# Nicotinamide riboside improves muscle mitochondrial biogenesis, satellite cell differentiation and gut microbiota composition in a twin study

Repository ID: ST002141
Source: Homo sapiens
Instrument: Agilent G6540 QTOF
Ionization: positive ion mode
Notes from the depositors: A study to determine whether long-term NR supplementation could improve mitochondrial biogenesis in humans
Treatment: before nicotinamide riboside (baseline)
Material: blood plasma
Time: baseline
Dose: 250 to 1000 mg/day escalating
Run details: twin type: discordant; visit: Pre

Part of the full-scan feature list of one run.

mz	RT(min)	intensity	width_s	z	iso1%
261.181	4.06	9.1e2	4	-	-
204.172	4.06	5.9e2	2	-	-
273.122	4.07	1.3e3	4	-	-
300.202	4.07	6.5e2	6	-	-
199.179	4.07	5.0e2	9	-	-
453.398	4.08	8.6e2	32	-	-
308.270	4.08	4.4e2	4	-	-
98.918	4.08	4.0e2	9	-	-
242.223	4.09	8.6e2	22	-	-
659.510	4.09	4.0e2	16	-	-
309.226	4.09	3.8e2	6	-	-
111.091	4.10	4.8e2	24	-	-
365.345	4.10	4.4e2	21	-	-
239.149	4.11	9.4e2	7	-	-
181.134	4.11	5.2e2	5	-	-
195.147	4.11	4.4e2	4	-	-
185.164	4.11	4.3e2	12	-	-
422.350	4.11	4.2e2	7	-	-
208.171	4.11	4.0e2	6	-	-
251.154	4.11	4.0e2	4	-	-
540.447	4.12	1.5e3	58	-	-
262.253	4.12	5.4e2	21	-	-
146.117	4.12	5.0e2	14	-	-
122.054	4.13	9.9e2	5	-	-
227.154	4.13	6.9e2	7	-	-
425.363	4.13	6.0e2	5	-	-
288.290	4.14	1.9e3	56	-	-
157.132	4.14	6.6e2	12	-	-
325.201	4.14	3.9e2	9	-	-
152.071	4.15	1.6e3	5	-	-
679.514	4.15	1.0e3	9	1	61
428.384	4.15	6.2e2	4	-	-
358.092	4.15	4.6e2	9	-	-
343.297	4.15	4.0e2	4	-	-
237.169	4.15	3.8e2	4	-	-
311.313	4.16	1.1e3	3	-	-
409.371	4.16	5.9e2	21	-	-
114.065	4.16	5.4e2	2	-	-
382.380	4.16	5.2e2	4	-	-
100.112	4.16	4.8e2	4	-	-
257.221	4.16	4.4e2	6	-	-
566.567	4.16	4.2e2	4	-	-
309.298	4.16	4.2e2	9	-	-
148.112	4.16	4.0e2	3	-	-
146.090	4.17	6.5e2	5	-	-
62.060	4.17	6.2e2	4	-	-
408.330	4.17	4.9e2	7	-	-
175.072	4.18	1.3e3	4	-	-
129.102	4.18	9.4e2	13	-	-
198.159	4.18	6.6e2	7	-	-
557.444	4.18	5.5e2	10	-	-
181.169	4.18	5.0e2	7	-	-
282.278	4.18	4.3e2	7	-	-
223.217	4.18	4.2e2	16	-	-
285.297	4.19	5.1e2	13	-	-
792.529	4.19	4.9e2	3	-	-
202.180	4.19	3.9e2	10	-	-
114.055	4.20	7.3e2	7	-	-
224.175	4.20	5.7e2	3	-	-
392.290	4.20	5.5e2	21	-	-
538.538	4.20	4.4e2	20	-	-
184.144	4.20	4.2e2	15	-	-
174.123	4.21	7.9e2	5	-	-
363.311	4.21	7.7e2	8	-	-
170.130	4.21	6.1e2	5	-	-
226.183	4.21	5.9e2	4	-	-
243.135	4.21	5.6e2	13	-	-
181.133	4.21	4.6e2	9	-	-
208.132	4.21	3.8e2	5	-	-
115.086	4.21	3.8e2	8	-	-
103.054	4.22	1.3e3	4	-	-
828.535	4.22	1.0e3	4	1	48
210.159	4.22	6.8e2	12	-	-
222.113	4.22	5.9e2	11	-	-
246.108	4.23	1.2e3	3	-	-
226.024	4.23	7.9e2	4	-	-
322.286	4.23	7.8e2	38	-	-
496.339	4.23	6.2e2	18	-	-
59.060	4.23	6.1e2	13	-	-
473.133	4.23	5.6e2	7	-	-
119.072	4.23	4.7e2	4	-	-
258.109	4.24	1.9e3	4	1	17
537.535	4.24	1.3e3	30	-	-
143.118	4.24	1.0e3	22	-	-
210.052	4.24	1.0e3	5	-	-
126.065	4.24	8.5e2	5	-	-
168.122	4.24	8.2e2	14	-	-
435.177	4.24	5.5e2	5	-	-
529.221	4.24	5.1e2	3	-	-
256.174	4.24	4.7e2	16	-	-
212.144	4.25	1.1e3	54	-	-
346.072	4.25	4.7e2	10	-	-
96.921	4.25	4.5e2	5	-	-
672.525	4.25	3.9e2	7	-	-
126.110	4.25	3.9e2	11	-	-
156.113	4.27	7.2e2	14	-	-
402.097	4.27	5.8e2	11	-	-
171.148	4.27	5.6e2	13	-	-
312.229	4.27	4.8e2	5	-	-
234.222	4.27	4.1e2	7	-	-
446.133	4.28	5.2e2	7	-	-
199.180	4.28	4.2e2	13	-	-
109.075	4.29	7.3e2	4	-	-
193.142	4.29	6.1e2	22	-	-
141.102	4.29	4.1e2	16	-	-
710.204	4.29	4.1e2	7	-	-
312.155	4.30	5.5e2	5	-	-
227.156	4.30	5.4e2	7	-	-
702.536	4.30	4.8e2	31	-	-
257.222	4.30	4.5e2	7	-	-
337.143	4.31	1.9e3	10	-	-
172.097	4.31	1.1e3	4	-	-
794.551	4.31	1.0e3	4	1	70
196.023	4.31	7.5e2	17	-	-
495.237	4.31	5.3e2	4	-	-
128.070	4.31	5.0e2	9	-	-
538.539	4.31	4.5e2	21	-	-
122.095	4.32	6.7e2	7	-	-
628.494	4.32	5.8e2	7	-	-
222.109	4.32	5.5e2	9	-	-
202.119	4.33	2.2e3	6	-	-
114.065	4.33	7.1e2	9	-	-
408.179	4.33	7.0e2	5	-	-
565.567	4.33	6.0e2	21	-	-
198.158	4.33	5.4e2	8	-	-
364.142	4.33	5.1e2	12	-	-
237.170	4.33	4.6e2	7	-	-
155.118	4.33	4.3e2	16	-	-
346.134	4.33	4.0e2	9	-	-
281.113	4.34	2.3e3	4	-	-
312.159	4.34	8.9e2	11	-	-
469.435	4.34	5.7e2	7	-	-
295.210	4.34	4.3e2	8	-	-
118.065	4.35	2.4e3	4	-	-
117.057	4.35	1.4e3	5	-	-
115.055	4.35	1.2e3	4	-	-
249.135	4.35	1.1e3	4	-	-
475.134	4.35	7.9e2	3	-	-
520.058	4.35	7.4e2	3	-	-
432.122	4.35	7.3e2	4	-	-
303.095	4.35	6.0e2	4	-	-
226.187	4.35	6.0e2	6	-	-
446.137	4.35	5.5e2	4	-	-
309.227	4.35	4.6e2	14	-	-
289.293	4.35	3.8e2	4	-	-
143.073	4.36	2.3e3	4	-	-
130.065	4.36	1.9e3	4	-	-
319.068	4.36	1.6e3	4	-	-
227.080	4.36	1.4e3	4	-	-
170.060	4.36	1.2e3	3	-	-
142.065	4.36	1.2e3	4	-	-
136.076	4.36	7.1e2	6	-	-
210.158	4.36	6.8e2	4	-	-
541.232	4.36	6.7e2	3	-	-
688.171	4.36	6.3e2	2	-	-
218.092	4.36	6.2e2	3	-	-
702.164	4.36	5.2e2	2	-	-
375.099	4.37	1.3e3	5	-	-
502.088	4.37	1.2e3	3	-	-
265.035	4.37	9.0e2	4	-	-
336.312	4.37	8.4e2	12	-	-
351.331	4.37	5.6e2	9	-	-
429.341	4.37	4.1e2	16	-	-
350.110	4.37	4.1e2	9	-	-
107.070	4.37	3.9e2	8	-	-
115.087	4.38	1.8e3	4	-	-
867.546	4.38	5.9e2	4	-	-
585.476	4.38	5.0e2	15	-	-
391.341	4.38	4.5e2	10	-	-
410.348	4.38	4.3e2	12	-	-
151.096	4.39	2.3e3	37	-	-
276.197	4.39	7.6e2	7	-	-
226.181	4.39	6.7e2	13	-	-
335.957	4.39	5.2e2	4	-	-
213.142	4.39	4.1e2	6	-	-
72.081	4.40	1.4e3	4	-	-
114.056	4.40	1.2e3	29	-	-
175.108	4.40	7.4e2	13	-	-
141.102	4.40	5.5e2	16	-	-
283.175	4.40	4.8e2	8	-	-
224.177	4.40	4.7e2	10	-	-
208.169	4.40	3.8e2	9	-	-
139.050	4.41	4.8e2	6	-	-
358.092	4.41	4.4e2	14	-	-
322.285	4.42	6.0e2	12	-	-
237.168	4.42	5.3e2	16	-	-
469.392	4.42	5.3e2	23	-	-
256.176	4.42	4.9e2	9	-	-
382.379	4.43	7.7e2	11	-	-
251.185	4.43	6.9e2	15	-	-
378.325	4.43	6.4e2	7	-	-
708.494	4.43	4.6e2	22	-	-
316.321	4.44	7.1e2	12	-	-
131.164	4.44	5.2e2	6	-	-
380.257	4.44	4.9e2	7	-	-
311.314	4.45	7.8e2	15	-	-
157.133	4.45	5.7e2	13	-	-
171.151	4.46	4.0e2	4	-	-
223.153	4.47	5.2e2	6	-	-
319.284	4.47	4.4e2	9	-	-
